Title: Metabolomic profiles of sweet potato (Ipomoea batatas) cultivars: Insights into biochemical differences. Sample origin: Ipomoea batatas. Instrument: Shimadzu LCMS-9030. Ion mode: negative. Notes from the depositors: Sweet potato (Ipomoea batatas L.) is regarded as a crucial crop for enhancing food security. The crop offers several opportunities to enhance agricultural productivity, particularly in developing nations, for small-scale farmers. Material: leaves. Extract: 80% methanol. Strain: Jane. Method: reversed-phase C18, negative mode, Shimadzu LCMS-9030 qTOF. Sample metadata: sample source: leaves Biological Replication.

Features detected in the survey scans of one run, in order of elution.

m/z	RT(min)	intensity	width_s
564.280	5.13	1.1e3	5
661.278	5.13	1.0e3	22
648.275	5.13	2.5e3	6
737.362	5.14	1.9e3	13
603.282	5.15	3.0e3	6
691.355	5.15	9.9e2	6
595.334	5.15	9.4e2	5
649.279	5.16	9.0e2	5
604.286	5.17	1.2e3	6
449.174	5.19	9.1e2	5
593.132	5.23	3.5e3	6
495.227	5.24	9.4e2	8
523.291	5.25	2.5e3	6
869.406	5.25	9.8e2	5
561.209	5.26	1.2e3	8
524.296	5.27	9.6e2	5
550.109	5.28	1.2e3	5
741.393	5.28	3.0e3	6
655.442	5.28	9.5e2	6
561.272	5.29	2.0e3	7
733.345	5.29	1.4e3	6
549.105	5.30	3.2e3	5
112.985	5.30	1.4e3	47
654.446	5.30	1.1e3	5
603.282	5.31	1.9e3	6
468.207	5.31	1.3e3	7
663.471	5.31	1.1e3	4
653.442	5.31	2.4e3	5
253.103	5.32	1.5e3	9
594.268	5.33	9.6e2	12
632.389	5.33	1.1e3	6
631.387	5.34	2.7e3	5
285.126	5.37	9.4e2	6
565.278	5.38	1.2e3	12
737.361	5.38	9.0e2	3
431.184	5.39	1.6e3	4
617.319	5.39	8.8e2	5
575.308	5.39	2.4e3	12
354.227	5.40	1.3e3	5
593.265	5.42	2.8e3	12
310.211	5.42	1.8e3	5
377.195	5.43	1.2e3	6
497.276	5.45	1.0e3	9
479.265	5.46	1.1e3	5
469.222	5.50	1.5e3	5
450.258	5.50	3.2e3	6
360.276	5.50	1.8e3	5
387.286	5.51	1.1e3	5
471.236	5.52	1.3e3	4
505.281	5.52	2.0e3	7
325.202	5.53	2.9e3	5
429.249	5.55	1.3e3	7
507.296	5.55	1.2e3	6
472.263	5.55	9.1e2	4
471.261	5.57	2.3e3	7
447.135	5.57	2.2e3	7
629.261	5.59	1.3e3	10
633.402	5.60	1.8e3	5
469.244	5.60	1.3e3	9
499.292	5.66	1.1e3	11
987.468	5.66	1.0e3	12
717.294	5.68	1.1e3	9
233.155	5.68	1.9e3	6
311.223	5.68	1.1e3	6
360.276	5.70	2.1e3	5
629.226	5.70	1.7e3	5
291.197	5.72	1.5e3	6
631.277	5.74	2.8e3	6
587.287	5.74	1.5e3	6
471.260	5.75	2.6e3	5
693.335	5.75	1.7e3	5
825.415	5.76	1.0e3	5
221.155	5.77	1.2e3	6
463.271	5.78	1.2e3	4
433.259	5.80	3.1e3	5
461.232	5.80	1.9e3	14
434.264	5.82	9.1e2	5
353.179	5.89	1.4e3	8
707.351	5.90	1.7e3	5
269.131	5.90	1.4e3	8
632.281	5.91	8.9e2	5
277.144	5.91	1.0e3	7
315.254	5.93	1.4e3	7
695.351	5.94	9.6e2	7
741.148	6.01	1.8e3	5
393.138	6.01	9.8e2	5
361.200	6.01	2.8e3	6
291.197	6.04	1.9e3	7
531.282	6.04	1.3e3	6
720.354	6.05	3.0e3	6
529.249	6.05	1.6e3	5
673.345	6.05	1.3e3	6
707.351	6.05	2.4e3	6
709.322	6.06	1.0e3	7
531.257	6.07	9.7e2	5
462.258	6.08	2.6e3	6
250.145	6.09	3.0e3	5
695.351	6.09	1.5e3	6
673.217	6.10	2.0e3	6
627.211	6.10	3.5e3	5
525.271	6.11	9.6e2	5
719.222	6.11	2.5e3	5
315.254	6.11	1.5e3	6
628.214	6.11	2.0e3	5
341.179	6.11	9.3e2	7
721.224	6.12	1.1e3	5
263.165	6.14	1.3e3	3
134.894	6.15	9.4e2	18
461.231	6.15	8.8e2	5
463.247	6.18	1.3e3	7
883.421	6.18	1.2e3	4
722.013	6.18	1.7e3	1
547.269	6.18	1.5e3	2
545.297	6.18	1.3e3	4
722.602	6.19	1.4e3	1
721.599	6.20	1.4e3	1
713.500	6.20	1.3e3	2
724.239	6.20	1.8e3	6
724.489	6.21	1.6e3	3
714.515	6.21	9.2e2	2
721.181	6.21	9.1e2	4
722.240	6.21	2.9e3	6
724.110	6.21	9.5e2	1
676.500	6.22	1.6e3	2
712.478	6.22	1.5e3	4
723.907	6.22	1.4e3	6
722.813	6.22	2.5e3	3
787.351	6.22	2.1e3	6
808.468	6.22	2.0e3	5
711.481	6.22	1.8e3	3
716.346	6.22	1.6e3	5
723.971	6.22	1.5e3	3
721.856	6.22	3.0e3	3
721.898	6.22	2.4e3	5
779.284	6.22	1.8e3	16
770.284	6.22	1.0e3	15
677.156	6.22	8.8e2	6
722.032	6.23	3.5e3	6
722.685	6.23	3.2e3	4
721.933	6.23	3.2e3	5
721.995	6.23	3.1e3	4
723.792	6.23	2.8e3	2
676.520	6.23	2.8e3	2
722.212	6.23	2.8e3	6
723.572	6.23	2.1e3	7
780.329	6.23	2.0e3	16
841.326	6.23	1.9e3	16
675.224	6.23	1.6e3	3
721.241	6.23	1.5e3	4
808.578	6.23	1.1e3	1
721.967	6.23	3.4e3	4
723.002	6.23	3.4e3	4
793.452	6.23	1.7e3	1
792.363	6.23	1.1e3	6
677.133	6.23	1.1e3	2
676.118	6.23	9.4e2	2
675.269	6.23	8.9e2	3
722.967	6.23	3.5e3	5
758.284	6.23	1.1e3	4
723.512	6.24	3.4e3	4
711.466	6.24	1.6e3	4
676.213	6.24	1.2e3	1
712.513	6.24	9.7e2	4
677.537	6.24	8.9e2	3
721.800	6.24	3.2e3	6
722.184	6.24	3.2e3	6
722.717	6.24	2.5e3	6
675.492	6.24	1.8e3	4
778.290	6.24	1.8e3	16
789.512	6.24	1.7e3	2
723.767	6.24	1.5e3	4
721.223	6.24	1.2e3	3
676.250	6.24	1.2e3	2
724.133	6.24	1.1e3	7
725.536	6.25	9.3e2	5
721.873	6.25	2.3e3	3
713.485	6.25	2.1e3	1
397.049	6.25	1.2e3	2
675.233	6.25	9.8e2	2
724.003	6.25	1.9e3	2
676.480	6.25	1.2e3	4
724.737	6.25	9.8e2	5
807.490	6.26	3.3e3	5
723.541	6.26	3.0e3	6
723.832	6.26	2.6e3	5
721.743	6.26	1.9e3	6
722.935	6.26	2.5e3	2
724.907	6.26	1.1e3	5
766.396	6.26	9.4e2	7
809.428	6.26	9.7e2	3
808.487	6.27	1.7e3	2
713.500	6.27	1.6e3	2
676.492	6.27	1.1e3	2
725.071	6.28	8.8e2	6
789.495	6.28	1.3e3	6
712.530	6.28	9.4e2	2
789.175	6.29	1.8e3	4
295.228	6.29	3.4e3	5
703.229	6.30	1.7e3	5
722.502	6.30	3.2e3	18
